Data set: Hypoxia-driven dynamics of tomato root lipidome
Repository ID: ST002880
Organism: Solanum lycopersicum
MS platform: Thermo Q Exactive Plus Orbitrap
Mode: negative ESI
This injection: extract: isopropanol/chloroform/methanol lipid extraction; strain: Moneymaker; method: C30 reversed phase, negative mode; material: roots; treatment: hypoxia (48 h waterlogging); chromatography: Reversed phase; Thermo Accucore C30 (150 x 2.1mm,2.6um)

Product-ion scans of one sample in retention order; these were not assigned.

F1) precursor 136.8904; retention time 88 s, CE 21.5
mass/charge:
78.9991 93.0330 99.9238 136.8904
I(rel):
0.013 0.040 0.017 1.000

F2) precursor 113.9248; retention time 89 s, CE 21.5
mass/charge:
68.9942 69.9975 70.0219 70.0260 97.9298 113.9248
I(rel):
0.238 0.204 0.029 0.098 0.124 1.000

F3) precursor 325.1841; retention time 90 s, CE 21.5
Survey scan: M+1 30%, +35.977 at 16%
mass/charge:
79.0652 125.1299 162.1868 203.9128 312.0461 325.1837
I(rel):
0.020 0.021 0.018 0.019 0.021 1.000

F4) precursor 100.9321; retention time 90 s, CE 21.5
mass/charge:
83.9296 100.9321
I(rel):
0.006 1.000

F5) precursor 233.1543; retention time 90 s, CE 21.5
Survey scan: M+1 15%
mass/charge:
61.0717 83.0487 99.0074 103.0531 177.8643 233.1542
I(rel):
0.008 0.010 0.009 0.008 0.008 1.000

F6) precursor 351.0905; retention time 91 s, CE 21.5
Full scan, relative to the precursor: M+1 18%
mass/charge:
70.0171 70.0214 99.9242 131.9143 306.0504 351.0888
I(rel):
0.103 0.191 0.359 1.000 0.079 0.069

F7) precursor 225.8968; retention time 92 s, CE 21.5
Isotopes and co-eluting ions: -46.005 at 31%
mass/charge:
64.9214 70.0721 85.0655 123.9006 145.8351 171.0863 179.1079 215.7777
I(rel):
0.090 1.000 0.093 0.225 0.107 0.123 0.149 0.098

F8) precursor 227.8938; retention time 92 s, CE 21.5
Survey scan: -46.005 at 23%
mass/charge:
60.0115 61.0364 80.9095 112.0600 184.8613 199.8500
I(rel):
0.460 0.492 0.710 0.461 0.605 1.000

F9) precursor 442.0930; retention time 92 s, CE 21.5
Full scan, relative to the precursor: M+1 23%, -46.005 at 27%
mass/charge:
52.9951 76.0713 91.9049 240.2328 293.1786 334.1670 335.1706 336.1725 386.0939 391.4121 396.1913 400.4911
I(rel):
0.170 0.167 0.170 0.184 0.292 0.271 0.274 1.000 0.183 0.200 0.311 0.176

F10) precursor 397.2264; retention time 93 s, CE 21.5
mass/charge:
69.5886 97.2669 98.2439 145.1121 177.7071 238.1795 397.2261
I(rel):
0.353 0.026 0.022 0.022 0.020 0.024 1.000

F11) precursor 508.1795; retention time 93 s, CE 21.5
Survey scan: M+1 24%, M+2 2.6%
mass/charge:
68.9942 112.9841
I(rel):
0.074 1.000

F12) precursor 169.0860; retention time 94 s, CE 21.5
mass/charge:
60.0681 125.0960 134.8931 169.0861
I(rel):
0.075 1.000 0.113 0.320

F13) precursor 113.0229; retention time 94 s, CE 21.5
mass/charge:
68.9942
I(rel):
1.000

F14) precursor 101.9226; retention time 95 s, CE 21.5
mass/charge:
99.9243 101.9226
I(rel):
1.000 0.409

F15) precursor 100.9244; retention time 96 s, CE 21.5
mass/charge:
69.0568 100.9245
I(rel):
0.178 1.000

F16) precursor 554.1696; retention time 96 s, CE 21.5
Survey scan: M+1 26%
mass/charge:
100.9319 115.9193 158.9743
I(rel):
0.130 0.305 1.000

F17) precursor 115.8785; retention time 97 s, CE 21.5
mass/charge:
70.2514 99.9242
I(rel):
0.094 1.000

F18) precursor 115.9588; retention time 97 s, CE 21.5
mass/charge:
99.9242 115.9596
I(rel):
1.000 0.067

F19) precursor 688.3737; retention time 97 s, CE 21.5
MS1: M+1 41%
mass/charge:
293.1793 293.2127
I(rel):
1.000 0.046

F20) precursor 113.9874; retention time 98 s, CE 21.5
mass/charge:
66.9072 68.9942 69.9976 70.0245 70.0288 97.9297 112.1543 113.9875
I(rel):
0.041 1.000 0.950 0.170 0.300 0.549 0.048 0.117

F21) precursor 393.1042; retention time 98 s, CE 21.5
mass/charge:
116.9271 129.0084 180.8894 313.1488 393.0986
I(rel):
0.200 0.062 1.000 0.150 0.315

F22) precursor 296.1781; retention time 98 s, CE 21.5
mass/charge:
200.8581 271.1209 278.2196 296.1789
I(rel):
0.136 0.036 0.038 1.000

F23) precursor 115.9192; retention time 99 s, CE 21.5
mass/charge:
70.9306 70.9347 99.9242 115.9192
I(rel):
0.016 0.006 0.105 1.000

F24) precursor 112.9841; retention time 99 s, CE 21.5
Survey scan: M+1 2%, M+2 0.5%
mass/charge:
68.9942 112.9842
I(rel):
1.000 0.103

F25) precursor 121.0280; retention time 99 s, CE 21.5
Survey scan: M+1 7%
mass/charge:
59.0042 62.0544 71.0207 95.0981 121.0281
I(rel):
0.009 0.011 0.055 0.009 1.000

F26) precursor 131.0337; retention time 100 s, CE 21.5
mass/charge:
87.0436 99.9242 113.9248
I(rel):
0.114 0.864 1.000

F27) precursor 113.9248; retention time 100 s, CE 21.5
mass/charge:
68.9942 69.9975 97.9298 113.9248
I(rel):
0.194 0.176 0.117 1.000

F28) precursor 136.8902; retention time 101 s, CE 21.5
mass/charge:
93.0330 93.0439 136.8904
I(rel):
0.036 0.022 1.000

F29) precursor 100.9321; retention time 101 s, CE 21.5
mass/charge:
99.9242 100.8952 100.9016 100.9245 100.9320 100.9655
I(rel):
0.357 0.006 0.006 0.456 1.000 0.006

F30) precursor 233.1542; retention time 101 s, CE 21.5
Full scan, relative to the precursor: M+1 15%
mass/charge:
83.0487 109.8916 144.9266 195.9481 233.1541
I(rel):
0.013 0.008 0.008 0.007 1.000

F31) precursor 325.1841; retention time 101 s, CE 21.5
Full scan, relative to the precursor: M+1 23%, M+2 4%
mass/charge:
70.0903 85.9934 109.1169 129.9984 169.0439 175.8652 183.0126 325.1841
I(rel):
0.005 0.005 0.005 0.006 0.006 0.006 0.007 1.000

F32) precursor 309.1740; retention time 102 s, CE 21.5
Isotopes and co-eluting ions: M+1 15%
mass/charge:
71.0187 71.0230 102.0371 168.1865 265.2183 291.1970 309.1743
I(rel):
0.035 0.020 0.010 0.010 0.011 0.021 1.000

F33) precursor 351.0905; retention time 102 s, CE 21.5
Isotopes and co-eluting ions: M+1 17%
mass/charge:
99.9242 131.9143 351.0904
I(rel):
0.341 1.000 0.062

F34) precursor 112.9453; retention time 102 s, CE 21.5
mass/charge:
68.9942
I(rel):
1.000

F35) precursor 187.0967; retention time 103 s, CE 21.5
mass/charge:
97.9297 98.9376 99.9241 113.9250 114.9321 115.8697 125.0959 142.9276 143.8970 159.8923 180.0853 187.0967
I(rel):
0.094 0.130 0.115 0.351 0.043 0.034 0.522 0.102 0.037 0.087 0.044 1.000

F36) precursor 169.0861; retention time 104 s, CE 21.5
mass/charge:
56.0543 94.9312 101.0613 113.0554 125.0958 169.0865
I(rel):
0.061 0.067 0.062 0.062 1.000 0.369

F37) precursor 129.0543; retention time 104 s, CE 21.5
mass/charge:
70.9155 85.0279 98.0785 99.8887 99.9246 108.0034 129.0541
I(rel):
0.369 0.592 0.464 0.403 1.000 0.419 0.430

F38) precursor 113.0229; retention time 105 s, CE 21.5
mass/charge:
68.9942
I(rel):
1.000

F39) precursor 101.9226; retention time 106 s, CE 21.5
mass/charge:
99.9242 101.9225
I(rel):
1.000 0.388

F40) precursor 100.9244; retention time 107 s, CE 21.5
mass/charge:
99.9242 100.9003 100.9245 100.9321
I(rel):
0.403 0.007 0.502 1.000

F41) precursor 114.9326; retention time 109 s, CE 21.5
mass/charge:
68.9941 70.9113 70.9155 97.9298 99.9243 114.9326
I(rel):
0.060 0.042 0.033 0.087 0.696 1.000

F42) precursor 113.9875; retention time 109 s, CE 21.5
mass/charge:
65.0679 68.9942 69.9976 70.8765 97.9298 113.9874
I(rel):
0.047 1.000 0.965 0.287 0.679 0.189

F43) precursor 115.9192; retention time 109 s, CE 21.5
mass/charge:
70.9317 99.9242 115.9193
I(rel):
0.009 0.094 1.000

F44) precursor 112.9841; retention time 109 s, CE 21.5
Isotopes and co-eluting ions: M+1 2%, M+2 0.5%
mass/charge:
68.9942 112.9841
I(rel):
1.000 0.098

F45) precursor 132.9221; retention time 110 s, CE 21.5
mass/charge:
100.9321 115.9193 116.9193 132.9220
I(rel):
0.082 1.000 0.052 0.204

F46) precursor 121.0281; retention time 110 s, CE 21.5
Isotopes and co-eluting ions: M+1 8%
mass/charge:
70.8771 121.0280
I(rel):
0.077 1.000

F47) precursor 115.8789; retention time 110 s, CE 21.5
mass/charge:
99.9243 115.8772
I(rel):
1.000 0.066

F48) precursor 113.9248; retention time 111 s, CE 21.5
mass/charge:
68.9942 69.9975 97.9298 108.9555 113.9248
I(rel):
0.185 0.170 0.104 0.010 1.000

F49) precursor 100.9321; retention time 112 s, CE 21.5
mass/charge:
83.9889 100.9321
I(rel):
0.005 1.000

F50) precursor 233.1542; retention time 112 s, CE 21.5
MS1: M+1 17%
mass/charge:
58.0189 80.9805 116.8933 233.1541
I(rel):
0.014 0.012 0.014 1.000

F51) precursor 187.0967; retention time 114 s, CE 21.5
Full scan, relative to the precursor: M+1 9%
mass/charge:
59.0125 97.9299 98.9376 99.9244 113.9248 115.9192 116.9275 125.0958 127.0900 140.0656 142.8965 142.9279 159.8929 187.0968
I(rel):
0.051 0.116 0.132 0.139 0.375 0.089 0.050 0.444 0.042 0.054 0.046 0.086 0.073 1.000

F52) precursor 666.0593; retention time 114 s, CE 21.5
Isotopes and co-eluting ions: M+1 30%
mass/charge:
57.0069 61.0609 74.0086 236.2845 292.8814 666.0601
I(rel):
0.032 0.034 0.050 0.035 0.036 1.000

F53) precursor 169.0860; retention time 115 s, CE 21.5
mass/charge:
65.0560 70.8848 70.8892 125.0957 134.8933 148.1794 169.0856
I(rel):
0.068 0.255 0.204 1.000 0.184 0.068 0.297

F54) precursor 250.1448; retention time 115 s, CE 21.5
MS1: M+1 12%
mass/charge:
52.0282 63.9506 99.9109 146.0984 194.8134 204.0641 250.1445
I(rel):
0.025 0.030 0.027 0.026 0.026 0.024 1.000

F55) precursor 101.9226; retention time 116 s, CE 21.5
mass/charge:
99.9243 101.9226
I(rel):
1.000 0.282

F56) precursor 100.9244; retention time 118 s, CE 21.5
mass/charge:
52.9738 100.9244
I(rel):
0.010 1.000

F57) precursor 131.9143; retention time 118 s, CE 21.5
mass/charge:
70.3185 99.9242 100.9319 115.9192
I(rel):
0.073 0.228 0.053 1.000

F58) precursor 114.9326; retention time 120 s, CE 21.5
mass/charge:
68.9941 70.9114 70.9155 97.9297 99.9242 114.9326
I(rel):
0.079 0.082 0.039 0.116 0.681 1.000

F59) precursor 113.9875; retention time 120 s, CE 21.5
mass/charge:
68.9941 69.9975 97.9297 113.9874
I(rel):
0.978 1.000 0.554 0.147

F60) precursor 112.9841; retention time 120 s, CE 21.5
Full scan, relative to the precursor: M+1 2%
mass/charge:
68.9942 112.9841
I(rel):
1.000 0.097

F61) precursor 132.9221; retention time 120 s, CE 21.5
mass/charge:
100.9321 115.9192 132.9220
I(rel):
0.069 1.000 0.213

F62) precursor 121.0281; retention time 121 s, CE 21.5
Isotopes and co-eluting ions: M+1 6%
mass/charge:
52.9861 70.8780 108.8695 121.0280
I(rel):
0.016 0.033 0.014 1.000

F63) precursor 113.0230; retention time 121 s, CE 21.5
mass/charge:
68.9942
I(rel):
1.000

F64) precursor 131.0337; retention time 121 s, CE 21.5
mass/charge:
78.0158 84.0838 87.0436 99.9243 108.9380 113.9248
I(rel):
0.078 0.082 0.152 1.000 0.102 0.973

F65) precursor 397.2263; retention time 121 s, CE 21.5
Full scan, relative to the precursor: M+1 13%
mass/charge:
69.0339 97.2645 397.2259
I(rel):
1.000 0.077 0.684

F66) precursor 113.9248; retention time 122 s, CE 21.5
mass/charge:
68.9942 69.9975 97.9299 113.9248
I(rel):
0.208 0.163 0.093 1.000

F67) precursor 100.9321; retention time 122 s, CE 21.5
mass/charge:
99.9243 100.8981 100.9245 100.9321
I(rel):
0.437 0.006 0.612 1.000

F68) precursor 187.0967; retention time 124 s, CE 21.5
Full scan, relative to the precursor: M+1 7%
mass/charge:
50.0547 57.0214 71.0202 75.0473 89.8993 97.9297 98.9376 99.9245 113.9246 125.0960 142.9278 158.8923 187.0966
I(rel):
0.040 0.046 0.273 0.047 0.050 0.159 0.137 0.054 0.360 0.417 0.084 0.065 1.000

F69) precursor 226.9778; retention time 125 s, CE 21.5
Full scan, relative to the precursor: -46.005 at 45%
mass/charge:
68.9939 90.0085 94.0385 112.9842 142.0516 209.1710
I(rel):
0.078 0.063 0.063 1.000 0.058 0.078

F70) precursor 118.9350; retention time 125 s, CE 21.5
mass/charge:
52.9499 73.0566 81.1103 99.9242 100.9242 101.9225 115.0597 117.0718
I(rel):
0.249 0.284 0.257 0.711 1.000 0.669 0.259 0.318

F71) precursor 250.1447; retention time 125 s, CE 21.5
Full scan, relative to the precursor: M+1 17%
mass/charge:
65.2047 70.1752 70.1795 76.7172 89.8511 97.2675 141.3148 145.1939 185.9905 250.1446
I(rel):
0.017 0.081 0.125 0.020 0.021 0.024 0.021 0.020 0.022 1.000

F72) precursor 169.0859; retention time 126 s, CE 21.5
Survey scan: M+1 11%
mass/charge:
59.5656 60.2761 64.2472 71.2000 71.2037 100.5202 104.0939 125.0957 153.4987 169.0859
I(rel):
0.062 0.074 0.065 0.252 0.131 0.069 0.062 1.000 0.068 0.300

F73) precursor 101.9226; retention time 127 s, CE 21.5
mass/charge:
99.9242 101.9225
I(rel):
1.000 0.291

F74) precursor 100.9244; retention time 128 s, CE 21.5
mass/charge:
99.9243 100.9245 100.9321 100.9650
I(rel):
0.384 0.590 1.000 0.008

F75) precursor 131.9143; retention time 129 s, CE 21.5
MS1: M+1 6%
mass/charge:
99.9243 115.9193
I(rel):
0.192 1.000

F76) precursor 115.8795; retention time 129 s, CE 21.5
mass/charge:
70.5290 99.9243 115.8789
I(rel):
0.177 1.000 0.075

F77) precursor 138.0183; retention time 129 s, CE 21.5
mass/charge:
63.6404 71.1918 71.1980 71.2018 72.0091 111.3910 138.0183
I(rel):
0.108 0.144 0.387 0.278 0.108 0.125 1.000

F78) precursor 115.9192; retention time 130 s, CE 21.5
mass/charge:
99.9242 115.9192
I(rel):
0.101 1.000

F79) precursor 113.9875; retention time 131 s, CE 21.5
mass/charge:
68.9942 69.9975 97.9299 113.9875
I(rel):
1.000 0.810 0.715 0.244

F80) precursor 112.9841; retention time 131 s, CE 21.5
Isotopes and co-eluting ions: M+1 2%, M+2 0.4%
mass/charge:
68.9942 112.9841
I(rel):
1.000 0.107

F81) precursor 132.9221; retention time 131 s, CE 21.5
mass/charge:
100.9320 115.9192 116.9195 132.9220
I(rel):
0.067 1.000 0.043 0.199

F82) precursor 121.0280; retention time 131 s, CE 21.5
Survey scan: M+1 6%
mass/charge:
69.9791 89.0858 121.0281
I(rel):
0.014 0.017 1.000

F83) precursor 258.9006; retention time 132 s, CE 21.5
mass/charge:
99.9241 200.8580
I(rel):
0.044 1.000

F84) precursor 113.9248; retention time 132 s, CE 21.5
mass/charge:
68.9942 69.9974 97.9299 113.9247
I(rel):
0.153 0.129 0.091 1.000

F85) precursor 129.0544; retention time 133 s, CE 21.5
mass/charge:
61.0777 71.1928 71.1995 71.2033 78.7590 85.3723 99.9240 126.2233
I(rel):
0.228 0.248 1.000 0.664 0.257 0.246 0.553 0.243

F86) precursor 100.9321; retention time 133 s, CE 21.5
mass/charge:
70.8223 100.9320
I(rel):
0.023 1.000

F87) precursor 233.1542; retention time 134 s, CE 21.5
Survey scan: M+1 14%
mass/charge:
102.0449 149.9831 233.1542
I(rel):
0.014 0.014 1.000

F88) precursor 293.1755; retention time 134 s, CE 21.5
mass/charge:
134.8928 162.9417 188.9791 200.8581 217.8099 217.9090 221.1542 236.1052 293.1779
I(rel):
0.142 0.106 0.111 0.473 0.110 0.119 0.687 1.000 0.979

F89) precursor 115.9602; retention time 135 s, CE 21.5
mass/charge:
69.0752 99.9242
I(rel):
0.625 1.000

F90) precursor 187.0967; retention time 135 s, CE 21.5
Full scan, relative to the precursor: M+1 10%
mass/charge:
97.9296 98.9375 99.9242 113.9249 125.0957 142.8965 142.9277 161.1037 187.0966
I(rel):
0.140 0.153 0.125 0.288 0.504 0.049 0.102 0.048 1.000

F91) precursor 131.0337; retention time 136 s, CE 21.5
mass/charge:
74.0757 81.9819 85.0643 87.0436 98.9372 99.9242 113.9248 131.0339
I(rel):
0.057 0.063 0.101 0.228 0.067 0.766 1.000 0.083
